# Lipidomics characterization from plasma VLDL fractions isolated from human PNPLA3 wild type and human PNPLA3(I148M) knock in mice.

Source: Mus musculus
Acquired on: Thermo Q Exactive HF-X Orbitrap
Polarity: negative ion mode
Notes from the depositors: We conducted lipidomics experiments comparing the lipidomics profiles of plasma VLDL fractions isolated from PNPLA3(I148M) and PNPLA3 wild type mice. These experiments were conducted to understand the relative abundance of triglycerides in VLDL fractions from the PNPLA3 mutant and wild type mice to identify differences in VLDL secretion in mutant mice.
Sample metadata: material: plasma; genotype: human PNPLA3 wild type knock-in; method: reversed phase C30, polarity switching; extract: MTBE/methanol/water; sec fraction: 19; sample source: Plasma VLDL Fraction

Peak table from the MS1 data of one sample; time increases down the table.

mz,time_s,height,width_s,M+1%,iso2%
253.145,752,1.6e5,25,-,-
262.075,752,1.6e5,14,-,-
576.816,752,1.5e5,13,-,-
690.956,752,1.4e5,25,-,-
510.866,752,1.3e5,12,-,-
441.396,752,1.3e5,17,-,-
852.966,752,1.1e5,19,-,-
574.795,752,1.1e5,11,-,-
794.634,752,1.0e5,6,-,-
544.852,752,1.0e5,11,-,-
280.090,752,9.9e4,10,-,-
221.154,752,9.9e4,19,-,-
294.952,752,8.5e4,26,-,-
813.599,753,3.1e5,25,-,-
876.524,753,2.5e5,8,64,-
505.904,753,1.9e5,13,-,-
570.826,753,1.8e5,13,-,-
844.949,753,1.7e5,18,-,-
944.509,753,1.5e5,5,-,-
521.916,753,1.4e5,20,-,-
428.102,753,1.0e5,6,-,-
564.896,754,2.2e5,12,-,-
783.598,754,1.1e5,8,-,-
437.401,754,1.0e5,25,-,-
249.017,754,1.0e5,4,-,-
436.979,754,8.2e4,13,-,-
556.502,754,2.2e5,15,-,-
507.208,754,1.7e5,23,-,-
443.151,754,1.6e5,15,-,-
611.561,754,1.1e5,16,-,-
525.491,754,9.6e4,16,-,-
428.964,754,8.3e4,11,-,-
616.871,754,8.2e4,34,-,-
325.185,755,1.4e5,47,-,-
288.140,755,1.3e5,60,-,-
776.547,756,1.0e5,15,-,-
620.865,757,3.2e5,114,-,-
618.869,757,2.5e5,113,-,-
384.949,757,8.2e4,9,-,-
859.591,758,1.1e5,8,-,-
249.964,759,2.2e5,24,-,-
540.924,759,1.1e5,8,-,-
1165.990,759,8.1e4,19,-,-
236.930,761,1.2e5,3,-,-
962.537,763,1.6e5,11,-,-
788.526,763,1.3e5,6,-,-
762.604,763,1.0e5,46,-,-
703.514,763,9.3e4,10,-,-
206.646,763,8.1e4,6,-,-
248.938,765,2.6e5,4,-,-
766.540,765,1.9e5,5,-,-
576.882,765,9.5e4,14,-,-
222.878,766,3.0e5,5,-,-
303.914,766,2.3e5,7,-,-
207.931,766,2.3e5,11,-,-
220.877,766,2.0e5,10,-,-
299.919,766,1.7e5,16,-,-
371.902,766,1.1e5,8,-,-
346.872,767,3.1e5,18,-,-
649.554,767,3.1e5,41,45,-
348.870,767,2.2e5,7,-,-
250.981,767,1.4e5,12,-,-
634.883,767,1.2e5,24,-,-
773.538,767,9.7e4,13,-,-
262.990,768,8.5e4,10,-,-
285.909,768,8.4e4,5,-,-
209.927,769,1.0e5,9,-,-
213.911,769,1.2e5,15,-,-
224.903,770,1.4e5,11,-,-
232.932,770,1.3e5,9,-,-
349.875,770,9.4e4,12,-,-
304.915,770,8.6e4,20,-,-
1733.945,771,1.9e5,44,-,-
265.148,772,1.1e5,14,-,-
427.972,772,9.1e4,23,-,-
772.959,773,8.1e4,14,-,-
838.949,774,1.6e5,26,-,-
690.956,774,1.1e5,27,-,-
844.949,775,8.6e4,23,-,-
824.627,775,8.5e4,11,-,-
840.947,776,1.2e5,10,-,-
743.545,776,1.1e5,6,-,-
720.591,776,8.6e4,24,-,-
245.989,776,1.1e5,116,-,-
209.154,776,9.4e4,9,-,-
212.965,776,9.1e4,40,-,-
230.041,777,8.2e4,7,-,-
742.541,778,2.8e5,10,-,-
938.538,778,1.8e5,10,63,-
200.641,778,1.2e5,11,-,-
642.808,778,1.0e5,50,-,-
300.082,778,9.7e4,10,-,-
1006.525,778,9.2e4,9,-,-
885.574,778,8.2e4,10,-,-
249.117,779,1.2e5,8,-,-
249.964,780,1.6e5,6,-,-
458.895,780,1.0e5,22,-,-
290.120,780,8.9e4,6,-,-
480.961,781,9.1e4,10,-,-
342.054,781,9.0e4,9,-,-
224.900,782,1.5e5,8,-,-
346.998,782,1.1e5,39,-,-
249.010,783,1.8e5,11,-,-
612.595,783,9.2e4,7,-,-
581.529,783,8.8e4,9,-,-
386.130,783,8.2e4,8,-,-
738.510,783,2.2e5,8,60,-
303.914,783,1.7e5,13,-,-
222.878,783,1.6e5,4,-,-
840.947,783,8.1e4,11,-,-
622.862,784,2.5e5,260,-,-
590.899,784,9.0e4,37,-,-
317.097,784,8.9e4,19,-,-
437.401,784,8.3e4,18,-,-
743.596,785,8.2e4,5,-,-
284.943,786,8.9e4,11,-,-
764.526,787,1.5e5,7,57,-
296.982,788,2.6e5,43,-,-
353.955,788,8.6e4,18,-,-
384.949,789,9.1e4,17,-,-
248.731,790,1.6e5,7,-,-
781.549,790,8.8e4,10,-,-
331.973,790,1.5e5,12,-,-
452.924,790,1.4e5,27,-,-
294.952,790,1.2e5,17,-,-
514.894,790,1.0e5,42,-,-
660.471,791,8.5e4,11,-,-
1633.949,792,1.4e5,51,-,-
249.964,793,2.0e5,9,-,-
1833.935,793,1.3e5,18,-,-
248.827,793,1.1e5,17,-,-
756.946,794,1.1e5,39,-,-
748.622,794,1.1e5,12,-,-
645.452,794,9.2e4,5,-,-
232.932,795,1.2e5,21,-,-
299.919,795,1.2e5,14,-,-
304.915,795,8.5e4,14,-,-
249.964,796,2.0e5,3,-,-
600.918,796,9.5e4,8,-,-
714.510,796,1.5e5,8,-,-
287.070,796,1.1e5,25,-,-
222.000,796,9.0e4,13,-,-
611.562,797,1.3e5,13,-,-
844.949,797,1.3e5,20,-,-
413.091,797,1.2e5,27,-,-
200.919,797,8.7e4,33,-,-
727.600,797,8.5e4,6,-,-
500.440,798,2.5e5,18,-,-
248.730,798,2.3e5,4,-,-
793.631,798,2.1e5,12,-,-
656.824,798,2.0e5,41,-,-
458.895,798,1.6e5,19,-,-
457.389,798,1.3e5,22,-,-
249.964,798,1.3e5,16,-,-
290.120,798,1.3e5,24,-,-
249.118,798,1.3e5,51,-,-
386.130,798,1.2e5,18,-,-
602.854,798,1.2e5,24,-,-
540.510,798,1.0e5,6,-,-
218.078,798,1.0e5,17,-,-
1366.980,798,1.0e5,31,-,-
649.515,798,1.0e5,18,-,-
506.898,799,3.3e5,15,20,36
470.939,799,3.1e5,14,-,-
1001.568,799,3.1e5,11,53,-
814.601,799,2.9e5,15,46,-
688.959,799,2.2e5,15,-,-
299.098,799,2.1e5,26,-,-
355.088,799,1.9e5,17,-,-
457.167,799,1.9e5,15,-,-
736.580,799,1.7e5,21,-,-
470.913,799,1.6e5,10,-,-
794.953,799,1.6e5,13,-,-
300.082,799,1.5e5,11,-,-
690.956,799,1.5e5,23,-,-
486.953,799,1.5e5,11,-,-
414.125,799,1.4e5,16,-,-
789.577,799,1.3e5,11,-,-
357.153,799,1.2e5,12,-,-
441.396,799,1.2e5,41,-,-
541.484,799,1.2e5,30,-,-
490.860,799,1.1e5,12,-,-
243.061,799,1.1e5,77,-,-
576.883,799,1.0e5,10,-,-
634.883,799,8.6e4,32,-,-
528.470,800,3.2e5,12,-,-
586.904,800,3.0e5,88,-,-
359.108,800,2.5e5,22,-,-
864.587,800,2.2e5,9,-,-
482.958,800,2.1e5,14,-,-
372.114,800,2.1e5,27,-,-
224.899,800,2.1e5,36,-,-
948.606,800,2.0e5,12,49,-
770.962,800,2.0e5,17,-,-
911.586,800,1.7e5,11,63,-
517.922,800,1.3e5,10,-,-
582.910,800,1.3e5,78,-,-
284.943,800,1.1e5,76,-,-
542.855,800,1.1e5,32,-,-
494.853,800,1.0e5,16,-,-
522.910,800,1.0e5,17,-,-
301.525,800,1.0e5,23,-,-
852.966,800,9.3e4,6,-,-
281.037,800,8.5e4,8,-,-
638.814,800,8.4e4,13,-,-
484.446,801,2.4e5,22,-,-
536.865,801,2.4e5,12,-,-
540.859,801,2.3e5,12,-,-
927.564,801,2.3e5,11,62,-
485.421,801,2.0e5,10,-,-
556.502,801,2.0e5,10,-,-
586.839,801,1.9e5,17,-,-
654.827,801,1.8e5,73,-,-
513.452,801,1.7e5,17,-,-
287.099,801,1.6e5,35,-,-
797.177,801,1.6e5,6,-,-
1069.556,801,1.5e5,15,-,-
253.145,801,1.4e5,14,-,-
550.946,801,1.4e5,22,-,-
492.857,801,1.4e5,16,-,-
1063.539,801,1.3e5,16,79,-
427.157,801,1.3e5,18,-,-
1618.199,801,1.2e5,4,109,-
209.154,801,1.2e5,16,-,-
548.883,801,1.1e5,4,-,-
480.961,801,1.1e5,10,-,-
385.135,801,9.8e4,6,-,-
400.109,801,9.5e4,12,-,-
294.179,801,8.6e4,11,-,-
343.124,802,2.8e5,19,-,-
554.875,802,2.7e5,11,-,-
574.885,802,2.6e5,41,-,-
484.955,802,2.1e5,13,-,-
583.531,802,2.0e5,15,-,-
472.936,802,1.8e5,9,-,-
369.103,802,1.6e5,17,-,-
739.592,802,1.5e5,9,-,-
556.872,802,1.5e5,16,-,-
427.972,802,1.4e5,17,-,-
504.877,802,1.2e5,15,-,-
588.836,802,1.2e5,31,-,-
1016.593,802,1.1e5,12,-,-
581.528,802,1.1e5,16,-,-
472.912,802,1.1e5,6,-,-
344.091,802,1.1e5,18,-,-
584.842,802,1.0e5,11,-,-
236.106,802,9.7e4,33,-,-
224.898,803,2.0e5,6,-,-
443.152,803,1.8e5,18,-,-
995.551,803,1.6e5,11,-,-
466.945,803,1.5e5,14,-,-
855.565,803,1.5e5,10,-,-
460.892,803,1.2e5,11,-,-
485.163,803,1.2e5,14,-,-
979.573,803,1.2e5,9,-,-
923.553,803,1.1e5,8,-,-
506.873,803,1.1e5,24,-,-
508.869,803,1.1e5,16,-,-
329.158,803,1.0e5,10,-,-
471.405,803,1.0e5,18,-,-
606.850,803,2.7e5,81,-,-
881.621,803,1.9e5,14,-,-
795.594,803,1.9e5,10,-,-
507.208,803,1.7e5,18,-,-
794.634,803,1.3e5,13,-,-
456.898,803,1.3e5,20,-,-
1070.558,803,1.1e5,10,-,-
249.214,803,1.0e5,6,-,-
772.960,803,1.0e5,14,-,-
788.581,804,1.5e5,12,-,-
540.924,804,1.2e5,49,-,-
616.871,804,1.1e5,23,-,-
345.983,804,1.0e5,15,-,-
248.945,805,3.0e5,9,-,-
267.068,805,1.5e5,68,-,-
216.118,805,1.4e5,26,-,-
881.568,805,9.0e4,9,-,-
248.831,806,1.4e5,38,-,-
455.152,806,1.3e5,19,-,-
412.389,806,9.5e4,28,-,-
830.586,807,1.2e5,13,-,-
248.939,808,3.1e5,3,-,-
746.515,808,1.9e5,7,67,-
652.830,808,1.5e5,80,-,-
719.588,808,1.4e5,83,52,-
413.091,809,1.1e5,15,-,-
590.899,809,1.1e5,17,-,-
665.577,809,9.5e4,15,-,-
221.154,809,8.2e4,8,-,-
514.894,810,9.1e4,6,-,-
772.959,811,9.4e4,20,-,-
280.090,811,8.3e4,23,-,-
404.095,812,1.1e5,17,-,-
362.942,812,8.3e4,17,-,-
737.680,813,1.0e5,39,-,-
249.964,815,1.8e5,13,-,-
756.946,815,8.8e4,7,-,-
248.937,816,2.4e5,10,-,-
689.586,816,1.5e5,23,-,-
331.973,816,1.3e5,19,-,-
826.639,817,1.4e5,65,-,-
471.944,817,1.0e5,27,-,-
497.440,817,8.7e4,9,-,-
640.811,818,1.4e5,17,-,-
288.140,818,1.1e5,43,-,-
342.053,818,9.8e4,30,-,-
212.965,818,8.2e4,17,-,-
758.652,819,3.1e5,62,-,-
250.160,819,1.4e5,43,-,-
840.578,819,1.2e5,9,-,-
247.795,819,1.1e5,42,-,-
824.628,819,9.3e4,32,-,-
525.471,819,9.1e4,4,-,-
249.220,819,8.4e4,12,-,-
777.542,820,2.1e5,7,-,-
249.964,820,1.4e5,19,-,-
525.491,820,9.5e4,27,-,-
708.548,821,2.5e5,8,-,-
825.636,821,2.3e5,42,-,-
248.827,821,1.3e5,20,-,-
843.594,821,1.1e5,59,-,-
551.542,821,8.5e4,12,-,-
311.048,821,8.5e4,8,-,-
624.860,822,1.5e5,50,-,-
743.596,822,9.0e4,48,-,-
213.910,823,1.0e5,56,-,-
565.497,824,8.9e4,9,-,-
304.915,825,1.1e5,52,-,-
748.532,825,1.0e5,5,-,-
552.943,825,1.6e5,29,-,-
690.589,827,9.3e4,21,-,-
666.852,828,8.4e4,13,-,-
249.010,829,2.3e5,14,-,-
356.901,829,1.2e5,5,-,-
1466.973,829,9.5e4,22,-,-
248.830,830,1.5e5,72,-,-
524.513,830,9.0e4,5,-,-
702.510,831,1.7e5,40,-,-
224.895,831,9.6e4,5,-,-
664.573,832,3.0e5,97,-,-
812.584,832,1.2e5,8,-,-
759.655,833,8.8e4,14,-,-
816.577,835,1.5e5,13,68,-
446.907,835,1.5e5,52,-,-
362.941,835,8.8e4,9,-,-
551.542,835,8.6e4,4,-,-
666.511,835,1.1e5,49,-,-
357.116,835,1.1e5,13,-,-
437.401,835,1.0e5,12,-,-
737.679,835,8.5e4,11,-,-
247.795,836,9.7e4,14,-,-
224.899,837,1.4e5,12,-,-
710.652,837,9.8e4,40,-,-
467.949,837,8.6e4,13,-,-
248.950,838,2.9e5,13,-,-
581.528,838,1.1e5,7,-,-
665.576,838,1.0e5,15,-,-
237.076,838,9.5e4,42,-,-
797.566,839,8.0e4,8,-,-
349.875,840,1.4e5,29,-,-
249.964,841,1.7e5,21,-,-
498.785,841,1.3e5,6,-,-
777.635,842,8.7e4,13,-,-
582.882,842,8.5e4,9,-,-
212.965,842,8.1e4,6,-,-
280.090,843,8.9e4,28,-,-
236.930,843,9.9e4,3,-,-
358.087,844,8.4e4,13,-,-
1633.949,845,1.2e5,66,-,-
248.945,846,2.7e5,4,-,-
317.097,846,8.9e4,11,-,-
946.582,846,8.5e4,7,-,-
540.924,846,8.4e4,5,-,-
497.440,846,8.3e4,6,-,-
616.872,846,8.0e4,10,-,-
510.498,847,1.2e5,41,-,-
859.589,847,8.5e4,14,-,-
660.471,848,1.8e5,79,-,-
640.811,848,1.1e5,24,-,-
840.947,848,1.0e5,52,-,-
249.964,849,1.7e5,8,-,-
920.953,849,8.8e4,34,-,-
362.941,852,9.1e4,12,-,-
356.901,852,9.1e4,18,-,-
352.854,852,3.2e5,5,-,-
775.599,852,1.4e5,9,-,-
303.914,852,1.2e5,28,-,-
232.932,852,1.2e5,17,-,-
1833.937,852,1.2e5,48,-,-
285.909,853,1.0e5,39,-,-
658.820,853,1.0e5,6,-,-
236.930,854,1.2e5,21,-,-
743.598,854,8.5e4,6,-,-
288.140,854,8.5e4,11,-,-
202.929,854,8.4e4,4,-,-
235.933,854,8.3e4,7,-,-
247.795,855,1.0e5,21,-,-
357.153,855,8.1e4,14,-,-
404.095,856,9.0e4,35,-,-
872.566,857,2.4e5,11,60,-
